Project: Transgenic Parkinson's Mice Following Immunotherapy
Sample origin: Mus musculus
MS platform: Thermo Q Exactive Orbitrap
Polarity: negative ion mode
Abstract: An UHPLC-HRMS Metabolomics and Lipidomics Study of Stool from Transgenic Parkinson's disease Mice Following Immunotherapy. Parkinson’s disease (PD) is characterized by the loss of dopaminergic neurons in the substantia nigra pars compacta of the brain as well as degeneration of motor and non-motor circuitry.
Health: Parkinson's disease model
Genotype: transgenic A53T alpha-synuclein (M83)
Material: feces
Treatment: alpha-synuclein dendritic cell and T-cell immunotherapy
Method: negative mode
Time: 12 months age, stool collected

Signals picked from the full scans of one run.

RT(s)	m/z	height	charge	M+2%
323	249.011	1.7e4	-	-
323	502.965	1.9e4	-	-
324	226.969	1.7e4	-	-
325	456.348	2.0e4	-	-
325	481.336	2.0e4	-	-
325	248.912	1.4e4	-	-
325	735.846	3.6e4	-	-
325	248.928	2.6e4	-	-
325	871.821	1.7e4	-	-
325	212.921	1.5e4	-	-
325	1013.811	1.4e4	-	-
327	212.882	1.5e4	-	-
327	226.967	2.6e4	-	-
327	248.923	4.5e4	-	-
327	384.864	3.4e4	-	-
327	384.999	2.0e4	-	-
327	212.900	1.4e4	-	-
327	226.946	1.4e4	-	-
328	327.290	5.4e4	-	-
328	385.020	1.6e4	-	-
330	384.851	2.2e4	-	-
331	248.932	2.1e4	-	-
331	248.985	2.1e4	-	-
331	212.922	1.4e4	-	-
331	384.983	1.6e4	-	-
332	257.908	1.6e4	-	-
333	630.415	2.1e4	-	-
335	932.774	1.4e4	-	-
335	798.797	3.6e4	-	-
336	662.820	2.7e4	-	-
336	602.849	2.6e4	-	-
336	784.845	2.5e4	-	-
336	862.886	3.0e4	-	-
336	860.889	2.9e4	-	-
336	734.829	2.8e4	-	-
336	514.852	2.2e4	-	-
336	383.190	5.3e4	-	-
336	484.861	3.4e4	-	-
336	1352.734	2.0e4	-	-
336	298.957	2.0e4	-	-
336	656.811	1.9e4	-	-
336	1744.682	1.6e4	-	-
336	719.859	1.6e4	-	-
337	248.989	3.1e4	-	-
337	736.827	3.0e4	-	-
337	384.991	2.8e4	-	-
337	520.998	2.2e4	-	-
337	920.818	1.9e4	-	-
337	659.893	1.8e4	-	-
337	1202.791	1.5e4	-	-
337	607.846	1.4e4	-	-
337	496.175	6.8e4	1	-
337	249.000	6.6e4	-	-
337	248.923	5.5e4	-	-
337	385.012	5.1e4	-	-
337	248.978	4.6e4	-	-
337	248.994	4.5e4	-	-
337	384.863	4.4e4	-	-
337	384.969	4.2e4	-	-
337	385.000	3.4e4	-	-
337	248.931	3.0e4	-	-
337	839.121	2.8e4	-	-
337	248.985	2.6e4	-	-
337	384.983	2.2e4	-	-
337	792.800	2.0e4	-	-
337	1268.771	1.9e4	-	-
337	520.985	1.9e4	-	-
337	538.882	1.7e4	-	-
337	1394.719	1.6e4	-	-
337	368.909	1.5e4	-	-
337	480.179	1.5e4	-	-
337	445.876	1.4e4	-	-
337	579.872	1.4e4	-	-
338	1472.734	6.1e4	1	-
338	248.927	5.5e4	-	-
338	384.872	4.2e4	-	-
338	632.150	3.9e4	1	-
338	428.187	3.8e4	1	-
338	521.023	3.7e4	-	-
338	1066.815	2.7e4	-	-
338	730.812	2.6e4	-	-
338	1132.797	2.5e4	-	-
338	673.861	1.6e4	-	-
338	349.957	1.6e4	-	-
338	464.879	1.5e4	-	-
338	704.958	1.4e4	-	-
338	872.804	1.4e4	-	-
338	866.879	1.4e4	-	-
338	1608.707	3.1e4	-	-
338	422.364	2.1e4	-	-
338	384.197	1.9e4	-	-
338	844.113	1.8e4	-	-
338	686.839	1.6e4	-	-
338	520.877	5.8e4	-	-
338	864.883	2.3e4	-	-
338	858.889	1.9e4	-	-
338	537.884	1.8e4	-	-
338	621.410	1.6e4	-	-
339	569.047	1.7e4	-	-
339	733.826	1.6e4	-	-
339	249.005	3.8e4	-	-
339	385.020	3.1e4	-	-
339	521.043	2.2e4	-	-
339	387.942	1.6e4	-	-
340	248.918	6.3e4	-	-
340	384.855	5.0e4	-	-
340	520.788	3.0e4	-	-
340	226.942	1.6e4	-	-
340	377.273	1.4e4	-	-
340	597.847	3.3e4	-	-
340	385.006	2.8e4	-	-
340	1073.768	1.7e4	-	-
340	226.969	1.4e4	-	-
341	620.835	1.6e4	-	-
341	495.416	1.4e4	-	-
341	589.917	1.7e4	-	-
341	248.933	1.6e4	-	-
342	204.957	1.4e4	-	-
342	248.935	1.8e4	-	-
342	591.823	1.4e4	-	-
342	248.999	4.7e4	-	-
343	309.280	3.5e4	-	-
343	620.425	1.5e4	-	-
343	522.189	2.0e4	-	-
344	364.937	2.6e4	-	-
344	463.895	1.9e4	-	-
344	871.821	1.5e4	-	-
344	619.422	3.7e4	-	-
344	406.892	1.7e4	-	-
344	1236.754	1.5e4	-	-
344	614.899	2.8e4	-	-
344	960.484	2.1e4	1	-
344	1360.696	1.4e4	-	-
345	520.812	1.6e4	-	-
345	656.839	1.5e4	-	-
347	248.996	4.2e4	-	-
347	248.920	3.8e4	-	-
347	385.005	3.1e4	-	-
347	212.920	1.4e4	-	-
347	410.935	5.3e4	-	-
348	495.351	2.3e4	-	-
348	424.929	2.1e4	-	-
348	450.928	1.7e4	-	-
348	459.844	1.6e4	-	-
348	429.860	2.5e4	-	-
349	351.843	5.8e4	-	-
349	248.935	2.0e4	-	-
349	248.989	1.7e4	-	-
349	424.987	3.5e4	-	-
350	275.824	2.8e4	-	-
350	546.909	1.6e4	-	-
350	212.921	1.6e4	-	-
351	1110.736	1.5e4	-	-
351	466.836	1.8e4	-	-
352	248.999	5.6e4	-	-
352	385.296	5.1e4	1	-
352	521.029	3.3e4	-	-
352	520.777	1.9e4	-	-
352	227.013	1.7e4	-	-
352	353.840	3.6e4	-	-
352	673.861	1.6e4	-	-
352	1042.815	1.4e4	-	-
353	637.410	3.0e4	1	-
353	315.877	2.6e4	-	-
353	323.869	1.6e4	-	-
354	803.823	1.4e4	-	-
354	212.900	1.4e4	-	-
356	249.003	3.6e4	2	-
356	249.016	1.5e4	-	-
356	920.884	1.4e4	-	-
356	926.877	2.1e4	-	-
356	922.876	1.7e4	-	-
356	385.018	1.6e4	-	-
357	248.995	2.4e4	-	-
357	248.985	1.8e4	-	-
357	385.005	1.8e4	-	-
357	384.983	1.4e4	-	-
357	248.932	1.4e4	-	-
357	924.876	3.0e4	-	-
358	248.993	2.6e4	-	-
358	248.926	2.4e4	-	-
358	384.998	1.9e4	-	-
358	502.965	1.7e4	-	-
359	326.896	5.4e4	-	-
359	212.882	1.6e4	-	-
360	461.845	1.4e4	-	-
361	762.535	2.1e4	1	-
361	520.777	1.6e4	-	-
361	509.432	1.4e4	-	-
361	248.998	2.4e4	-	-
361	385.005	1.7e4	-	-
361	453.850	1.6e4	-	-
362	877.838	3.8e4	-	-
362	333.938	3.2e4	-	-
362	463.895	2.6e4	-	-
362	871.821	1.7e4	-	-
362	663.846	1.6e4	-	-
362	384.872	1.5e4	-	-
364	226.969	1.7e4	-	-
364	248.989	2.4e4	-	-
